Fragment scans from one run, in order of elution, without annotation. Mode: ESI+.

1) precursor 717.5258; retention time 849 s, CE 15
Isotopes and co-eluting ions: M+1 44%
121.0999 : 2
277.2107 : 2
285.1443 : 2
289.2191 : 2
349.1989 : 10
351.2144 : 3
353.2346 : 2
421.2924 : 3
540.1259 : 2
557.2174 : 2
587.4743 : 2
595.7026 : 3
601.5261 : 6
602.5172 : 2
655.5640 : 2
656.5561 : 2
686.3962 : 2
717.5255 : 100

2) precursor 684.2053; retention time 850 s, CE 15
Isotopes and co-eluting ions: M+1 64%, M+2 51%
73.0482 : 19
147.0671 : 27
207.0333 : 51
221.0851 : 40
267.0006 : 31
281.0535 : 23
324.9875 : 12
341.0173 : 100
341.0238 : 41
342.0199 : 39
343.0160 : 21
355.0714 : 52
356.0713 : 13
400.9857 : 14
429.0918 : 48
430.0890 : 29
431.0887 : 15
684.2082 : 31

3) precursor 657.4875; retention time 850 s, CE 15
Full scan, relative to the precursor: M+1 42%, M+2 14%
105.0712 : 9
112.1039 : 6
121.1024 : 5
169.1078 : 8
185.0836 : 9
187.0990 : 9
227.2001 : 11
292.2979 : 9
300.7984 : 5
425.5073 : 9
451.2613 : 9
525.3229 : 5
545.0818 : 9
592.2127 : 5
597.9728 : 7
641.4315 : 5
643.5542 : 5
657.4876 : 100

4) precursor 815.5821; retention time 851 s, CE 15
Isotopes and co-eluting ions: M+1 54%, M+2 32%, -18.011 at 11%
76.9200 : 3
151.0772 : 2
163.8686 : 1
181.1254 : 2
184.0715 : 2
184.0791 : 3
189.2316 : 1
327.2351 : 2
447.1666 : 2
480.3862 : 2
499.2794 : 1
511.7905 : 2
522.6161 : 2
545.3778 : 2
591.4917 : 2
715.7309 : 2
770.8575 : 2
815.5845 : 100

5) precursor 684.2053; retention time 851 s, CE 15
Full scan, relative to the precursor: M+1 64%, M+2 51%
73.0472 : 12
147.0655 : 22
207.0332 : 21
221.0840 : 37
266.9996 : 30
281.0524 : 24
341.0188 : 100
342.0156 : 19
342.0230 : 21
343.0204 : 23
355.0720 : 44
356.0710 : 18
400.9861 : 16
429.0899 : 54
430.0905 : 26
431.0865 : 26
684.1971 : 12
684.2078 : 27

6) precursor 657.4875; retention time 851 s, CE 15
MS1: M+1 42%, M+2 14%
85.0653 : 9
109.1008 : 13
138.9572 : 19
141.0738 : 9
153.0038 : 7
204.1447 : 7
227.1998 : 59
239.1078 : 9
264.2669 : 12
467.3737 : 9
510.3827 : 12
520.6346 : 10
521.7571 : 7
538.3580 : 7
615.5716 : 8
617.4670 : 10
643.5519 : 7
657.4867 : 100

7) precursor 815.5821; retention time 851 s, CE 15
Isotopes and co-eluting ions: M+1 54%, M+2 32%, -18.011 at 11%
124.9990 : 2
184.0733 : 7
255.2403 : 2
300.2418 : 2
328.2297 : 2
370.3594 : 2
394.7091 : 2
417.2788 : 2
424.9332 : 2
449.2799 : 4
462.8609 : 2
533.3485 : 2
718.6940 : 2
730.8371 : 2
739.9308 : 2
765.0850 : 2
772.6170 : 4
815.5853 : 100

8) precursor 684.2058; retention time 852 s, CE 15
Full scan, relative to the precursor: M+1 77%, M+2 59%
147.0659 : 29
207.0327 : 38
221.0846 : 36
222.0823 : 16
267.0008 : 41
281.0494 : 10
281.0560 : 12
324.9880 : 11
341.0199 : 100
342.0196 : 34
343.0143 : 15
355.0718 : 38
356.0714 : 15
429.0903 : 66
430.0918 : 30
431.0870 : 10
684.1967 : 10
684.2086 : 24

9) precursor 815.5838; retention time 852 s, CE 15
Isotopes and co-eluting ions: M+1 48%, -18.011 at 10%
140.0718 : 2
173.0991 : 1
184.0718 : 3
184.0786 : 2
277.1466 : 2
465.3980 : 1
515.3665 : 2
523.4104 : 2
534.3515 : 1
575.5061 : 2
576.5059 : 2
655.5234 : 1
661.3920 : 1
690.3658 : 2
777.6296 : 1
778.7724 : 1
792.0974 : 1
815.5823 : 100

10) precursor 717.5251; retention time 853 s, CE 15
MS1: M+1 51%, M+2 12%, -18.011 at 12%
241.9915 : 1
261.2282 : 2
331.1918 : 2
339.2945 : 2
349.1961 : 3
352.2171 : 2
353.2356 : 3
421.2932 : 2
423.3104 : 4
437.3159 : 1
463.3568 : 2
575.5092 : 2
601.5249 : 2
633.5208 : 2
669.6950 : 1
693.0087 : 1
716.0152 : 1
717.5233 : 100

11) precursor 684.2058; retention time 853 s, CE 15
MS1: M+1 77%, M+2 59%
73.0475 : 20
147.0664 : 13
207.0337 : 29
221.0871 : 31
222.0866 : 10
267.0016 : 25
268.0004 : 9
281.0507 : 36
282.0528 : 10
324.9913 : 10
341.0193 : 100
342.0229 : 20
355.0699 : 41
356.0748 : 9
429.0911 : 54
430.0928 : 22
431.0896 : 16
684.2075 : 24

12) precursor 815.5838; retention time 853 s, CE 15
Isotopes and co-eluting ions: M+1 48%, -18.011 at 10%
135.0661 : 2
184.0765 : 4
241.1008 : 1
291.8456 : 2
313.1330 : 1
559.3947 : 2
562.4242 : 2
577.3997 : 1
592.7078 : 1
593.9633 : 1
650.4553 : 2
682.8621 : 2
700.9042 : 2
717.9818 : 2
720.7802 : 2
755.2330 : 1
784.3337 : 2
815.5848 : 100

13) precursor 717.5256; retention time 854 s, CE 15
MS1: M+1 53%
223.1694 : 4
344.7002 : 4
349.1999 : 6
413.1580 : 2
421.2968 : 4
423.0347 : 2
423.3102 : 2
510.6225 : 4
535.1589 : 2
539.2953 : 3
555.9738 : 4
560.3074 : 4
563.2982 : 3
565.3994 : 3
681.8993 : 2
701.5406 : 3
703.3133 : 3
717.5282 : 100

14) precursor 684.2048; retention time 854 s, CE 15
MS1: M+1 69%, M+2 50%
73.0478 : 10
147.0653 : 23
207.0342 : 21
221.0865 : 24
267.0009 : 18
281.0522 : 19
283.0543 : 8
324.9850 : 9
341.0202 : 100
342.0196 : 20
343.0158 : 21
355.0714 : 27
357.0677 : 11
400.9900 : 9
429.0920 : 61
430.0904 : 25
431.0880 : 12
684.2038 : 9

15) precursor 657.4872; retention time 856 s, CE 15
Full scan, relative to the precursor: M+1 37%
144.9268 : 18
149.0952 : 21
227.2017 : 76
228.2067 : 27
296.9937 : 20
358.0758 : 20
359.9608 : 36
385.9050 : 31
388.3262 : 27
426.3436 : 25
427.3198 : 31
459.9989 : 30
485.2895 : 20
590.2742 : 18
595.3019 : 22
638.7605 : 30
641.4554 : 18
657.4946 : 100

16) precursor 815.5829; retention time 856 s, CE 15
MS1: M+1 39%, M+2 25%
115.0751 : 2
177.1279 : 3
184.0739 : 3
187.1122 : 2
224.8784 : 2
242.0448 : 1
316.2386 : 2
486.7319 : 2
505.3538 : 2
561.4116 : 2
577.5201 : 2
587.4775 : 2
644.5624 : 2
649.3210 : 2
689.9589 : 3
715.3116 : 2
715.8693 : 2
815.5848 : 100

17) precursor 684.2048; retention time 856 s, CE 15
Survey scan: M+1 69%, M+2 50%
73.0478 : 18
147.0667 : 27
207.0341 : 41
221.0842 : 43
267.0017 : 34
281.0515 : 31
283.0494 : 9
324.9905 : 22
341.0198 : 100
342.0183 : 35
343.0148 : 20
355.0722 : 34
356.0703 : 12
400.9854 : 14
429.0919 : 50
430.0869 : 13
431.0865 : 15
684.2059 : 34

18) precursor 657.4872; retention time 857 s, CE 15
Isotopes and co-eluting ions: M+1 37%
106.0746 : 12
109.1000 : 17
198.1549 : 11
209.1350 : 12
227.2011 : 23
232.8153 : 17
243.9283 : 12
254.1213 : 12
329.2506 : 18
370.9055 : 28
378.2027 : 19
383.4638 : 13
497.4430 : 16
517.4315 : 20
589.0666 : 13
605.1801 : 13
643.5544 : 18
657.4910 : 100

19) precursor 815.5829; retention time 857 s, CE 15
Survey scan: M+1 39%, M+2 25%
113.0569 : 1
143.0882 : 1
184.0735 : 4
207.1378 : 1
487.3362 : 2
515.3318 : 1
533.3370 : 1
587.4039 : 2
603.3968 : 1
619.0021 : 2
641.4301 : 1
648.3371 : 1
741.3470 : 1
773.5485 : 1
774.4396 : 1
793.9293 : 1
806.1049 : 1
815.5838 : 100

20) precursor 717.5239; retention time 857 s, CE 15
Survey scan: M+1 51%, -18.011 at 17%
117.0312 : 4
133.0888 : 4
239.0449 : 4
311.2962 : 6
351.2143 : 5
359.2721 : 5
368.2089 : 5
385.3396 : 4
421.2950 : 3
438.7483 : 4
548.3495 : 6
575.5036 : 6
576.0320 : 3
599.4099 : 3
601.5225 : 5
687.2206 : 3
688.6775 : 5
717.5247 : 100

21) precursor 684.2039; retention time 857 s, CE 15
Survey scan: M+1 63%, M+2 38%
147.0673 : 46
207.0348 : 34
221.0862 : 51
267.0001 : 49
268.0014 : 11
281.0522 : 40
282.0497 : 17
324.9871 : 17
341.0187 : 100
342.0186 : 34
343.0171 : 25
355.0721 : 51
356.0693 : 19
400.9862 : 18
429.0916 : 95
430.0927 : 47
431.0876 : 25
684.2039 : 56

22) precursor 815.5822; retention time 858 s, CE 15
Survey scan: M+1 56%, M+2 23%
113.0610 : 2
184.0753 : 12
313.2811 : 3
323.0470 : 2
464.3625 : 2
481.3382 : 3
523.3668 : 2
557.3904 : 2
557.6542 : 2
559.4075 : 2
627.9144 : 5
699.7878 : 2
758.5784 : 2
763.5506 : 2
773.5876 : 2
777.4557 : 2
798.6595 : 2
815.5828 : 100

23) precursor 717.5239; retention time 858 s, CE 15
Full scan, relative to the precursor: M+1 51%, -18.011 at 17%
189.1617 : 2
239.2628 : 2
273.9674 : 2
283.2616 : 3
349.1997 : 2
350.2032 : 3
353.2301 : 4
389.1400 : 2
405.4061 : 6
421.2939 : 2
422.3032 : 3
423.3104 : 6
476.7671 : 2
481.3513 : 3
589.4876 : 2
601.5200 : 3
705.7090 : 3
717.5256 : 100

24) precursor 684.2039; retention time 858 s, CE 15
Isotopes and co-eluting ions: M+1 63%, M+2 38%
73.0478 : 10
147.0655 : 18
207.0341 : 20
221.0850 : 23
222.0861 : 8
266.9994 : 26
281.0511 : 30
324.9908 : 15
341.0196 : 100
342.0165 : 17
342.0254 : 11
343.0177 : 18
355.0712 : 30
356.0707 : 12
400.9852 : 16
429.0905 : 52
430.0918 : 27
684.2079 : 33

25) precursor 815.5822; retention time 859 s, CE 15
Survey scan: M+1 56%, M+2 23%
113.0575 : 2
133.0645 : 2
145.1044 : 1
184.0714 : 3
184.0766 : 3
340.1578 : 2
476.4088 : 2
517.2969 : 2
596.1597 : 1
599.8459 : 1
615.4987 : 3
677.2899 : 1
691.5199 : 2
773.5393 : 1
790.3912 : 1
797.6241 : 2
809.9905 : 4
815.5833 : 100

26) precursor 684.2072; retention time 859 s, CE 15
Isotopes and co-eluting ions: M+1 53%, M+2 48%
73.0476 : 15
147.0658 : 24
207.0332 : 34
221.0823 : 16
221.0871 : 27
222.0871 : 10
266.9983 : 18
267.0045 : 12
281.0532 : 24
341.0204 : 100
342.0233 : 42
355.0731 : 42
356.0734 : 14
400.9874 : 10
413.8193 : 11
429.0898 : 60
430.0909 : 21
684.2060 : 36

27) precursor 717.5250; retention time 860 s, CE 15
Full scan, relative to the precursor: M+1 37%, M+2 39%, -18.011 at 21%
161.0867 : 2
285.0621 : 3
309.2890 : 3
349.1981 : 5
351.2158 : 7
421.2943 : 4
437.3035 : 3
449.3335 : 4
481.7950 : 2
565.1329 : 7
587.4995 : 6
601.5242 : 5
653.0203 : 2
664.2717 : 3
665.9922 : 4
700.5488 : 3
701.5525 : 3
717.5260 : 100

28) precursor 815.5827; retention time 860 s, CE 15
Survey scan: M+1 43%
122.9275 : 3
184.0725 : 7
220.7758 : 8
240.1322 : 2
383.3333 : 3
397.2923 : 2
436.7941 : 5
465.4009 : 2
522.6616 : 2
544.3716 : 2
588.3156 : 2
604.2277 : 4
655.7280 : 3
709.1234 : 5
726.6068 : 2
773.0254 : 5
798.5928 : 3
815.5848 : 100

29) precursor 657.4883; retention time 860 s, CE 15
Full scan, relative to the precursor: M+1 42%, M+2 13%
93.0678 : 7
138.9916 : 7
153.0088 : 9
227.1998 : 38
276.1636 : 8
277.2258 : 14
290.2459 : 7
316.7583 : 7
390.2212 : 12
403.2543 : 10
404.2727 : 10
419.2296 : 7
489.9129 : 7
544.6249 : 20
572.7964 : 12
602.3370 : 7
641.4623 : 7
657.4872 : 100

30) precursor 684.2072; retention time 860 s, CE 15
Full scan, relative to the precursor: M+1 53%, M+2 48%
73.0476 : 16
147.0667 : 22
207.0342 : 28
221.0859 : 44
266.9990 : 24
281.0518 : 25
324.9876 : 15
325.9889 : 8
341.0190 : 100
342.0222 : 33
343.0168 : 24
355.0706 : 36
356.0651 : 7
356.0725 : 7
429.0900 : 62
430.0956 : 12
642.4168 : 12
684.2010 : 26

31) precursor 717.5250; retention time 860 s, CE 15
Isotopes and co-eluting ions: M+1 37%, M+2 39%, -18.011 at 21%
69.0718 : 2
121.1047 : 2
157.0980 : 1
265.2599 : 1
296.1393 : 2
349.2024 : 7
351.2143 : 4
385.3458 : 2
421.2950 : 3
483.0168 : 2
589.4858 : 2
601.6861 : 2
603.3453 : 2
611.3909 : 2
628.8150 : 2
700.5652 : 2
703.5458 : 2
717.5236 : 100

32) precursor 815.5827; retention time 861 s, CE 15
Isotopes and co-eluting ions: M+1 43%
184.0744 : 9
301.2171 : 1
328.9132 : 1
476.2728 : 1
502.9233 : 1
559.4109 : 3
560.4067 : 1
612.4697 : 1
664.7607 : 1
731.4576 : 1
771.4230 : 1
782.5596 : 2
791.5367 : 2
791.8734 : 2
792.5226 : 1
797.8260 : 1
813.9824 : 1
815.5865 : 100

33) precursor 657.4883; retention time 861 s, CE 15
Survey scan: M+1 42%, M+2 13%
129.0601 : 10
227.2010 : 47
228.2050 : 9
273.2397 : 7
351.8052 : 23
399.0727 : 8
423.6581 : 9
467.3786 : 8
468.0356 : 8
487.8637 : 22
488.8347 : 7
494.0265 : 9
509.2374 : 8
537.2379 : 7
541.4395 : 8
554.0482 : 15
643.5570 : 8
657.4916 : 100

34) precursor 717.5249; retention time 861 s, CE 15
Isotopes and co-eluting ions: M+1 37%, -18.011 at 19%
61.8973 : 7
65.8910 : 21
90.9039 : 6
97.9372 : 7
175.0146 : 6
236.7496 : 10
263.7047 : 7
279.3055 : 8
329.6980 : 11
334.2308 : 14
349.2058 : 7
382.3488 : 6
428.1184 : 7
430.6533 : 11
537.4446 : 6
542.4729 : 8
587.0594 : 6
717.5269 : 100

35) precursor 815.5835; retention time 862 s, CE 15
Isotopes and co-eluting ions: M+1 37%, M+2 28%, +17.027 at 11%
184.0759 : 4
239.0905 : 2
306.3416 : 2
311.8812 : 3
331.2522 : 3
404.2213 : 3
434.0901 : 2
675.6527 : 2
678.1290 : 3
695.2681 : 4
706.3900 : 2
733.4036 : 3
753.8163 : 4
762.1915 : 2
781.0148 : 2
783.3007 : 2
802.0655 : 4
815.5836 : 100

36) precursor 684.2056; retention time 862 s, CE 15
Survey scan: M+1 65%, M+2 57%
73.0486 : 10
147.0669 : 15
149.0464 : 6
207.0341 : 28
221.0857 : 29
267.0009 : 18
281.0537 : 26
282.0549 : 9
324.9897 : 12
341.0204 : 100
342.0207 : 25
343.0164 : 22
355.0730 : 31
400.9886 : 9
429.0903 : 57
430.0917 : 22
431.0881 : 12
684.2078 : 26

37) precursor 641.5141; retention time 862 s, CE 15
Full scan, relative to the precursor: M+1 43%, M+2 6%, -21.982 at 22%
137.0092 : 3
145.1026 : 2
163.1475 : 2
173.1308 : 2
268.0685 : 2
304.2360 : 2
334.9183 : 7
340.2894 : 2
370.1801 : 2
483.0305 : 2
495.4374 : 2
564.4317 : 2
566.4005 : 2
600.4829 : 8
601.4760 : 9
636.8194 : 2
639.2756 : 2
641.5143 : 100

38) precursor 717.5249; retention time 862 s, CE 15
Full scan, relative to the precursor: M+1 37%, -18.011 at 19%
209.1199 : 2
284.8876 : 1
331.1844 : 3
333.2023 : 1
349.1988 : 8
351.2144 : 3
369.3504 : 2
377.2408 : 2
421.2985 : 3
447.3174 : 2
483.5259 : 2
577.5184 : 2
601.5240 : 4
620.9603 : 1
623.0815 : 2
649.5302 : 2
699.3910 : 2
717.5265 : 100

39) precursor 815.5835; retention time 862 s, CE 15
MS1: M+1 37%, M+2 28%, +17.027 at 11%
84.0824 : 1
86.0978 : 2
111.0806 : 2
130.0998 : 2
175.0763 : 1
184.0787 : 2
223.0227 : 1
229.1223 : 1
230.8041 : 2
239.0936 : 2
362.1578 : 1
487.2443 : 3
488.5600 : 2
539.7574 : 2
725.1064 : 2
741.6481 : 1
800.1648 : 2
815.5834 : 100

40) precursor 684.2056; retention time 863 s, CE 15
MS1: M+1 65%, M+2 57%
147.0666 : 21
207.0335 : 68
208.0337 : 12
221.0866 : 42
223.0837 : 11
267.0003 : 34
281.0533 : 48
341.0192 : 100
342.0209 : 41
343.0178 : 18
355.0667 : 16
355.0742 : 15
356.0719 : 18
400.9858 : 19
429.0932 : 63
430.0911 : 28
431.0864 : 14
684.2086 : 26

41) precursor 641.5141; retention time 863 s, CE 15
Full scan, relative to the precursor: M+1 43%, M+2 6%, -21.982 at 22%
72.0816 : 2
147.1165 : 2
233.1390 : 3
253.1535 : 2
289.2503 : 2
293.2168 : 6
370.1784 : 2
437.1932 : 2
452.3111 : 2
465.2340 : 2
495.4453 : 2
509.7106 : 3
600.4844 : 4
600.4954 : 3
601.4989 : 2
618.8474 : 2
627.5263 : 2
641.5134 : 100

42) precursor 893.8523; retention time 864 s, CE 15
699.4026 : 40
717.4370 : 37
831.5547 : 43
856.5318 : 63
858.0892 : 51
858.9985 : 68
877.4650 : 34
886.7792 : 36
890.6793 : 44
891.0977 : 34
891.5234 : 42
891.6663 : 67
891.6913 : 34
891.9393 : 36
891.9609 : 39
891.9755 : 34
892.2591 : 100
893.8481 : 91

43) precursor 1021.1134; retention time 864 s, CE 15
218.9786 : 63
664.7538 : 53
765.1703 : 56
940.6527 : 62
954.5142 : 56
964.2319 : 61
996.6942 : 58
998.8898 : 60
1007.7880 : 60
1008.0428 : 61
1012.4260 : 62
1012.5511 : 59
1015.5405 : 85
1015.9553 : 74
1018.4152 : 76
1018.9263 : 68
1019.5733 : 63
1021.1094 : 100

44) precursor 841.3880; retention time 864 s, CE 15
84.0820 : 42
129.1034 : 56
562.3034 : 38
717.4343 : 40
723.7067 : 39
794.1163 : 58
795.3093 : 40
798.6287 : 39
799.3717 : 45
821.9522 : 42
822.1265 : 44
827.1175 : 60
834.9934 : 39
835.3181 : 87
837.2307 : 55
838.0842 : 100
838.3282 : 68
839.4389 : 66

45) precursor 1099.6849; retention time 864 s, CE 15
790.5966 : 79
1044.4701 : 74
1049.0936 : 73
1052.0063 : 73
1062.5394 : 73
1068.0895 : 70
1079.1206 : 73
1080.8923 : 70
1085.6687 : 87
1086.4238 : 100
1088.6110 : 81
1095.9686 : 70
1096.4027 : 71
1096.8376 : 90
1096.9420 : 98
1097.4993 : 75
1097.7721 : 73
1097.8291 : 73

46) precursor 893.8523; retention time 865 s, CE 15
84.0812 : 52
86.0989 : 45
129.1025 : 75
136.0777 : 41
631.4083 : 48
717.4387 : 83
717.9301 : 41
814.2628 : 44
824.4980 : 78
825.0025 : 58
840.0969 : 44
878.0189 : 51
880.4003 : 54
882.5919 : 47
889.8061 : 67
891.7875 : 100
891.8807 : 58
893.8415 : 66

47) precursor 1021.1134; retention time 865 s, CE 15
84.0807 : 66
631.4137 : 78
717.4360 : 70
970.7747 : 89
976.5391 : 82
983.1066 : 91
1000.6906 : 70
1001.0914 : 57
1004.4643 : 89
1009.1427 : 73
1018.0898 : 80
1018.1172 : 76
1018.3408 : 72
1018.5153 : 82
1018.8890 : 100
1018.9703 : 87
1019.0940 : 84
1019.1910 : 57

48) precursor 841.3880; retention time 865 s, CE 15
667.5632 : 40
717.4454 : 38
717.9468 : 32
727.0704 : 33
732.3938 : 35
778.2241 : 38
782.1177 : 34
794.0210 : 50
798.1601 : 59
802.7462 : 36
815.2578 : 36
815.4821 : 30
830.1374 : 45
835.3154 : 31
835.6989 : 34
838.3364 : 52
838.6731 : 43
839.4394 : 100

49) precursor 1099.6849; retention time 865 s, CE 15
631.4138 : 83
824.4995 : 75
825.0075 : 89
1016.0899 : 82
1045.2622 : 66
1051.4689 : 85
1062.8242 : 75
1085.4412 : 66
1086.6536 : 90
1093.1200 : 66
1095.8972 : 64
1097.1278 : 83
1097.2733 : 64
1097.4839 : 71
1097.5077 : 83
1097.5369 : 77
1097.5824 : 100
1098.1154 : 92

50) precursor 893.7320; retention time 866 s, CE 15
86.0982 : 64
129.1039 : 75
550.0043 : 35
717.4357 : 81
717.9345 : 42
824.4995 : 80
825.0079 : 75
842.8936 : 52
864.7343 : 46
869.7930 : 37
881.2642 : 56
883.0293 : 53
883.0639 : 37
884.3365 : 36
884.7551 : 40
889.4582 : 34
891.5952 : 47
893.7240 : 100

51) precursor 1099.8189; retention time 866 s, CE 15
631.4077 : 7
825.0131 : 7
1049.0951 : 6
1088.0989 : 7
1092.4235 : 8
1095.2740 : 7
1097.2765 : 13
1097.2972 : 7
1097.4110 : 7
1097.6331 : 14
1097.9376 : 6
1099.8148 : 100

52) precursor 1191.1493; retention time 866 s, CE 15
1048.0935 : 39
1127.3113 : 100
1142.0656 : 37
1177.7994 : 41
1182.9144 : 37
1185.6223 : 44
1186.6831 : 73
1187.2314 : 52
1187.7097 : 49
1188.1665 : 42
1188.6344 : 42
1188.8656 : 56
1188.9850 : 41
1189.1367 : 39
1189.5211 : 38
1189.6365 : 52
1191.1633 : 52

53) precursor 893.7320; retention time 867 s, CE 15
84.0821 : 72
120.0813 : 50
129.1030 : 100
717.4317 : 63
717.9356 : 57
798.8600 : 66
824.5001 : 74
825.0034 : 54
853.6385 : 45
863.7432 : 65
881.4696 : 57
881.8934 : 46
882.4294 : 45
883.0974 : 53
886.8021 : 72
889.8456 : 52
890.5402 : 58
893.7307 : 57

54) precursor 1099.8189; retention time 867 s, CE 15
129.1040 : 4
717.9366 : 5
824.4995 : 13
1048.0896 : 6
1084.1847 : 6
1090.8319 : 4
1093.6282 : 5
1093.8564 : 5
1094.2550 : 5
1096.8652 : 6
1096.9679 : 4
1097.0140 : 8
1097.4313 : 6
1097.7433 : 5
1097.8087 : 5
1097.9871 : 6
1098.2019 : 4
1099.8119 : 100

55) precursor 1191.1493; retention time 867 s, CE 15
1048.0933 : 20
1048.5962 : 20
1099.9172 : 54
1102.8468 : 35
1112.6085 : 22
1178.6827 : 55
1183.9371 : 21
1184.9568 : 26
1187.3607 : 24
1187.5432 : 36
1189.1251 : 25
1189.5197 : 24
1189.5686 : 23
1189.6467 : 29
1191.1329 : 100
1191.1528 : 41

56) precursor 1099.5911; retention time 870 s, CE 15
819.0884 : 15
824.5020 : 27
825.0020 : 21
890.5229 : 15
1048.0917 : 20
1048.5928 : 19
1094.1759 : 19
1096.5996 : 15
1097.1097 : 26
1097.1886 : 17
1097.7819 : 18
1097.9365 : 16
1097.9683 : 18
1099.5829 : 100

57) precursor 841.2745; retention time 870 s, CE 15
86.0970 : 65
120.0820 : 51
129.1034 : 100
342.1324 : 51
631.4104 : 52
693.3941 : 60
717.4344 : 85
717.9402 : 41
773.9738 : 46
804.1853 : 48
820.5497 : 45
825.0032 : 93
838.8698 : 40
839.1797 : 46
839.2142 : 53
839.2296 : 37
839.6607 : 52
841.2788 : 48

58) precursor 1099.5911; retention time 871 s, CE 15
717.4369 : 52
824.5029 : 39
890.0218 : 41
1048.5878 : 32
1064.4642 : 32
1076.8047 : 30
1078.5189 : 62
1081.1006 : 31
1081.3254 : 47
1088.3615 : 40
1094.9197 : 32
1096.0527 : 30
1096.3184 : 54
1096.6628 : 36
1097.2633 : 35
1097.3270 : 61
1097.7361 : 42
1099.5852 : 100

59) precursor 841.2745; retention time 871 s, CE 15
84.0816 : 69
86.0971 : 59
120.0818 : 60
129.1032 : 100
593.6842 : 49
712.2290 : 49
717.4341 : 82
741.0563 : 49
823.5723 : 49
824.1953 : 67
825.0045 : 56
825.3419 : 53
826.4426 : 68
827.1960 : 51
831.4355 : 47
833.9897 : 61
839.2214 : 53
839.4417 : 72

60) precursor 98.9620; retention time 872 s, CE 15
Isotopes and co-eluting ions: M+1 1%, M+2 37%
54.9158 : 71
55.0288 : 50
56.9429 : 50
59.9522 : 84
61.0412 : 95
61.9187 : 100
63.9446 : 82
64.8833 : 60
64.9161 : 80
65.0343 : 87
70.0438 : 85
74.9959 : 56
77.0317 : 53
78.9593 : 68
84.0935 : 49
88.9169 : 77
91.9578 : 73
93.0459 : 51

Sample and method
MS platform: Waters SYNAPT G2-S
